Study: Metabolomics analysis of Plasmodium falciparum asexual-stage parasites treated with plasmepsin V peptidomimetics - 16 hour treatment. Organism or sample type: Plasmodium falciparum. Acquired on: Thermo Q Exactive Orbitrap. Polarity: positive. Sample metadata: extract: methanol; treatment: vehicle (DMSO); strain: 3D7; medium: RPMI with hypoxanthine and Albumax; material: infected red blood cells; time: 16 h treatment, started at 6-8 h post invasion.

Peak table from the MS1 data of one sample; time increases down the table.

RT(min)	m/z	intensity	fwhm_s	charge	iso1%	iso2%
13.66	327.007	6.6e4	19	-	-	-
13.68	179.055	2.3e5	20	-	-	-
13.68	212.079	1.5e5	14	-	-	-
13.68	231.145	1.3e5	14	-	-	-
13.68	340.225	1.2e5	16	-	-	-
13.68	100.112	1.0e5	22	-	-	-
13.68	413.790	9.1e4	29	-	-	-
13.68	243.024	6.9e4	11	-	-	-
13.68	382.127	6.6e4	10	-	-	-
13.68	243.118	6.1e4	7	-	-	-
13.68	173.081	5.3e4	9	-	-	-
13.68	241.129	5.0e4	5	-	-	-
13.69	352.117	2.7e5	33	1	18	-
13.69	332.091	2.3e5	34	-	-	-
13.69	209.165	1.0e5	100	-	-	-
13.69	296.065	7.1e4	11	-	-	-
13.69	367.136	6.1e4	6	-	-	-
13.69	239.127	5.6e4	10	-	-	-
13.69	277.730	4.5e4	27	-	-	-
13.69	195.032	3.8e4	33	-	-	-
13.71	183.069	8.2e4	12	-	-	-
13.71	251.164	7.4e4	11	-	-	-
13.71	357.282	7.0e4	27	-	-	-
13.71	279.000	6.6e4	8	-	-	-
13.71	280.051	5.8e4	12	-	-	-
13.71	338.182	4.8e4	12	-	-	-
13.72	177.091	5.7e4	6	-	-	-
13.72	401.126	5.3e4	9	-	-	-
13.72	203.048	5.1e4	16	-	-	-
13.74	738.951	7.3e4	8	-	-	-
13.74	87.044	4.6e4	17	-	-	-
13.76	111.044	2.2e5	20	-	-	-
13.76	284.079	1.3e5	24	-	-	-
13.76	148.068	1.0e5	14	-	-	-
13.76	412.796	7.3e4	5	-	-	-
13.76	202.117	5.1e4	11	-	-	-
13.77	99.044	1.2e5	13	-	-	-
13.77	669.178	6.6e4	23	-	-	-
13.77	456.352	6.4e4	9	-	-	-
13.77	183.053	5.8e4	6	-	-	-
13.77	740.947	5.4e4	6	-	-	-
13.77	718.019	4.7e4	12	-	-	-
13.77	174.076	3.9e4	19	-	-	-
13.79	183.065	7.0e4	15	-	-	-
13.79	342.265	4.6e4	13	-	-	-
13.80	201.116	2.4e5	18	-	-	-
13.80	185.090	1.6e5	20	-	-	-
13.80	730.000	1.2e5	15	-	-	-
13.80	759.879	4.5e4	6	-	-	-
13.80	184.079	4.4e4	10	-	-	-
13.82	237.063	1.0e5	12	-	-	-
13.84	336.086	7.6e4	8	-	-	-
13.85	183.117	6.1e4	6	-	-	-
13.85	712.066	5.5e4	9	-	-	-
13.85	232.081	4.9e4	5	-	-	-
13.87	362.076	1.3e5	11	-	-	-
13.87	112.050	1.1e5	16	-	-	-
13.87	385.153	4.9e4	7	-	-	-
13.87	338.050	4.1e4	17	-	-	-
13.87	722.531	3.7e4	7	-	-	-
13.87	318.719	3.4e4	8	-	-	-
13.87	562.525	3.4e4	5	-	-	-
13.87	350.101	3.4e4	8	-	-	-
13.88	212.067	6.5e4	4	-	-	-
13.88	340.047	4.7e4	9	-	-	-
13.88	198.089	4.7e4	9	-	-	-
13.88	104.107	4.6e4	19	-	-	-
13.90	344.065	2.6e5	13	-	-	-
13.90	212.131	1.0e5	8	-	-	-
13.90	261.144	4.8e4	10	-	-	-
13.90	728.003	4.2e4	9	-	-	-
13.92	174.087	2.3e5	16	-	-	-
13.92	212.056	1.2e5	9	-	-	-
13.92	169.049	1.0e5	19	-	-	-
13.92	413.178	5.9e4	10	-	-	-
13.92	289.049	4.8e4	3	-	-	-
13.93	187.060	2.1e5	15	-	-	-
13.93	731.997	1.9e5	24	-	-	-
13.93	188.115	7.3e4	8	-	-	-
13.93	284.222	5.3e4	5	-	-	-
13.95	711.068	2.9e5	20	-	-	-
13.95	709.071	1.6e5	20	-	-	-
13.95	132.054	1.2e5	5	-	-	-
13.95	719.056	8.5e4	15	-	-	-
13.95	413.140	7.2e4	11	-	-	-
13.95	320.716	6.4e4	8	-	-	-
13.95	186.077	5.1e4	7	-	-	-
13.96	733.995	2.9e5	22	-	-	-
13.96	894.995	5.4e4	6	1	79	-
13.96	883.535	5.3e4	7	-	-	-
13.98	240.108	1.9e5	17	-	-	-
13.98	884.535	5.4e4	6	-	-	-
13.99	717.059	1.8e5	19	-	-	-
13.99	247.092	1.2e5	16	-	-	-
13.99	343.152	8.3e4	7	-	-	-
13.99	246.784	7.1e4	9	-	-	-
13.99	302.565	6.9e4	11	-	-	-
13.99	132.025	6.3e4	7	-	-	-
13.99	894.003	3.5e4	8	-	-	-
14.01	330.139	1.6e5	11	-	-	-
